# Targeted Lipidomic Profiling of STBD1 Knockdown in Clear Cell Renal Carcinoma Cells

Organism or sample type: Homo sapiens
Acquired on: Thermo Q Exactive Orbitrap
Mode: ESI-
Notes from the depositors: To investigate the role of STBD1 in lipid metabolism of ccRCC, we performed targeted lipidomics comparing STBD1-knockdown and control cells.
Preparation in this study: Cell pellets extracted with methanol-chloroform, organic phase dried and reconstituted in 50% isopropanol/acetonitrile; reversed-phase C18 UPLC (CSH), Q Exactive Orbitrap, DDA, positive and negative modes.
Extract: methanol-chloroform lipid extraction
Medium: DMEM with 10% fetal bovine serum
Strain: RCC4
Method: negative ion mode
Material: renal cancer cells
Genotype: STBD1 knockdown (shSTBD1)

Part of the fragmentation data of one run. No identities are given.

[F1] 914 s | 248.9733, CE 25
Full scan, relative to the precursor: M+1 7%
Peak m/z	height %
112.9844	3
248.9731	100

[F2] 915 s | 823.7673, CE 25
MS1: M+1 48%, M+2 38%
Peak m/z	height %
90.8764	42
97.4754	100
97.4814	85
115.1390	45
122.7131	42
172.6936	41
238.5955	50
455.3763	46

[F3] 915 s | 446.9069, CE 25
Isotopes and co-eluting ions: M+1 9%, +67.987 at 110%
Peak m/z	height %
97.4771	17
174.9556	100
214.5673	13
242.9440	29

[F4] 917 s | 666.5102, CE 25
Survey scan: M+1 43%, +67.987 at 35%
Peak m/z	height %
78.9571	32
99.9659	18
127.9254	17
152.9953	41
241.2170	100
244.8239	18
264.2374	21
288.2936	22
377.2130	24
395.2201	32
666.5066	31

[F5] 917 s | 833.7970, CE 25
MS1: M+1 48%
Peak m/z	height %
240.0791	42
334.2208	40
542.2236	37
580.8049	73
580.8923	100

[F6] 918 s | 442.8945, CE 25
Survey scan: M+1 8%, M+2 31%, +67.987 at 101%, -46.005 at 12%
Peak m/z	height %
82.0420	9
100.9567	10
102.9555	100
112.9842	19
147.9774	8
170.9433	10
207.7558	9
238.9312	25

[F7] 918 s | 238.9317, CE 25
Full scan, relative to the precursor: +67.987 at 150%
Peak m/z	height %
102.9555	100
112.9845	11
168.2153	4
195.1389	10

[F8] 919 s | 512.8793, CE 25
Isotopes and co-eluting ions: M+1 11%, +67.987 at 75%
Peak m/z	height %
77.2012	17
97.4765	48
104.9520	100
240.9281	35
267.7420	22
320.6360	22
414.5420	25

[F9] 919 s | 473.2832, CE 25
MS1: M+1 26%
Peak m/z	height %
81.8077	7
96.9183	7
97.4751	8
97.4809	7
192.7174	7
250.7792	8
473.2886	100

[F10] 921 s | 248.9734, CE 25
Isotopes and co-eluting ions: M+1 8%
Peak m/z	height %
112.9844	2
248.9731	100

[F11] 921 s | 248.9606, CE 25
Peak m/z	height %
112.9844	100

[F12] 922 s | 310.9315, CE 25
Peak m/z	height %
92.0830	9
149.0961	36
174.9554	100
273.7019	7
304.3417	9

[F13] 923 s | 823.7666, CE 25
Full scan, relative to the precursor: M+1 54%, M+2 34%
Peak m/z	height %
108.8742	83
186.9562	96
262.2680	91
285.3282	85
359.3465	91
548.9189	91
694.9742	100

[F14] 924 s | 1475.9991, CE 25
Peak m/z	height %
152.9949	81
279.2338	100
386.9588	76
579.8438	69
899.3041	77
1095.6227	80
1123.5551	78

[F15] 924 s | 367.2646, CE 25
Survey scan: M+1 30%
Peak m/z	height %
94.9235	26
102.9555	16
203.0262	14
367.2634	100

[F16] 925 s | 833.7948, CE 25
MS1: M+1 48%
Peak m/z	height %
82.0867	81
368.1155	83
520.8206	78
618.2422	100
823.1957	90

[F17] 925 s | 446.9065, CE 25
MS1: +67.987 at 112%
Peak m/z	height %
87.0503	12
130.1014	13
174.9553	100
231.7321	13
232.2269	10
242.9420	25
333.1631	10
335.0839	10

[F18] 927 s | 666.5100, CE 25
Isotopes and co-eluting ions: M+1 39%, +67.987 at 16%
Peak m/z	height %
152.9950	32
214.2039	18
241.2172	100
280.3138	19
288.2919	38
377.2108	48

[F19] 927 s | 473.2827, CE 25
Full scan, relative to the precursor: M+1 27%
Peak m/z	height %
94.4185	8
196.8340	7
288.2456	7
307.5896	8
473.2834	100

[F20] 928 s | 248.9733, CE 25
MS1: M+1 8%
Peak m/z	height %
112.9843	2
248.9731	100

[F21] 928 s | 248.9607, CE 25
Peak m/z	height %
112.9844	100

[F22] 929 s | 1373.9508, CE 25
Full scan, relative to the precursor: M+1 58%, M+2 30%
Peak m/z	height %
78.9574	48
152.9949	100
153.0215	40
190.8499	36
227.2020	39
253.2185	48
281.2477	72
389.2114	50
436.6740	36
517.1852	39
910.9744	44

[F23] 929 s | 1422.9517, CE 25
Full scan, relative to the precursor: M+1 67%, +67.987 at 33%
Peak m/z	height %
142.0338	61
169.9635	61
182.8919	57
214.2318	67
216.9959	63
253.2170	100
271.8608	59
281.2482	99
284.2789	74
385.7553	82
511.1441	75
570.2938	72

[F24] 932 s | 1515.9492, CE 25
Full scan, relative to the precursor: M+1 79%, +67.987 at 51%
Peak m/z	height %
81.0030	43
97.4783	100
135.5054	48
152.3220	45
164.9326	45
235.3181	54
281.2475	60
545.4672	55
849.4493	53
1088.9050	56

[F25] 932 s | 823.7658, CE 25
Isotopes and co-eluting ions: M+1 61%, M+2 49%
Peak m/z	height %
130.8733	28
395.7671	26
580.8558	100
614.0436	32

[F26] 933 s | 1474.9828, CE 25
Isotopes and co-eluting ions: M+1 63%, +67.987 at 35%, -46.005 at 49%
Peak m/z	height %
111.0548	26
143.8470	27
152.9937	32
279.2333	95
281.2490	100
286.9096	31
453.3577	29
856.4680	37
1474.9675	51

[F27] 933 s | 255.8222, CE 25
Peak m/z	height %
95.4088	4
97.4749	6
97.4805	8
124.4227	4
219.8450	100
236.4292	5

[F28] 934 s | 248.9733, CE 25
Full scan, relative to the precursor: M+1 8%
Peak m/z	height %
112.9844	2
248.9731	100

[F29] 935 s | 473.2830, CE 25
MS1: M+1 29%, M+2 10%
Peak m/z	height %
97.4776	6
106.6274	5
128.1988	4
168.4252	5
306.2418	4
319.6476	4
473.2829	100

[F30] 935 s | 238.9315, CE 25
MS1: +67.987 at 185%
Peak m/z	height %
102.9555	100
112.9844	13
164.1346	5
195.1387	13

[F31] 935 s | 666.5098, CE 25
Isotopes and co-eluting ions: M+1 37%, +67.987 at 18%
Peak m/z	height %
98.0115	24
125.1151	24
152.9944	47
162.8990	22
241.2172	100
288.2928	39
377.2095	51
400.9024	24
580.8608	85
666.5128	34

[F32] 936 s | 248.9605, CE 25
Peak m/z	height %
112.9844	100

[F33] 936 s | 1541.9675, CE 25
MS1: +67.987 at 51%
Peak m/z	height %
91.8722	29
97.4758	100
97.4823	70
166.6598	30
174.9251	30
187.0143	32
245.2711	32
279.2346	36
284.9298	34
337.5543	35
404.2798	35
593.7925	36
904.3676	40
917.5433	43
975.3003	39

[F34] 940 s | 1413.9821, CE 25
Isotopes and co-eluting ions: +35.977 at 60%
Peak m/z	height %
78.9571	42
123.1181	24
152.9952	100
253.2182	37
255.2307	26
267.2331	55
281.2488	60
282.2541	35
474.1027	33
674.2009	32
857.9670	30

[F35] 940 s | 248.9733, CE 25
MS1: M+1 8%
Peak m/z	height %
112.9843	2
248.9732	100

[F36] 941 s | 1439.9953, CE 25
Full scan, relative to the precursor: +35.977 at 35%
Peak m/z	height %
78.9569	53
82.9828	15
83.8818	15
152.9950	84
197.1673	15
197.1855	14
249.2983	16
253.2182	17
267.2329	59
279.2324	81
281.2493	100
403.2235	28
415.2264	26
417.2408	34
614.7317	23
627.2896	17
685.4802	26
709.7999	16

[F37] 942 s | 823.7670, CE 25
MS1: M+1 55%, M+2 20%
Peak m/z	height %
97.4768	62
187.6746	29
500.4709	31
580.8648	100
739.4465	28

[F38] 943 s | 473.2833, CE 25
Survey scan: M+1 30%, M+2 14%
Peak m/z	height %
75.8682	4
78.6664	4
97.4792	4
99.6535	4
173.7509	4
213.6072	4
354.5868	4
473.2822	100

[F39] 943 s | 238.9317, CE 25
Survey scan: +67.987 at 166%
Peak m/z	height %
102.9555	100
112.9845	14
151.8277	6
189.9088	6
195.1381	11

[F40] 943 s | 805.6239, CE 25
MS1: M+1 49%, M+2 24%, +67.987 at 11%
Peak m/z	height %
282.2508	25
289.8656	26
333.7505	28
370.9305	26
627.5205	100
670.6707	30
759.6127	52
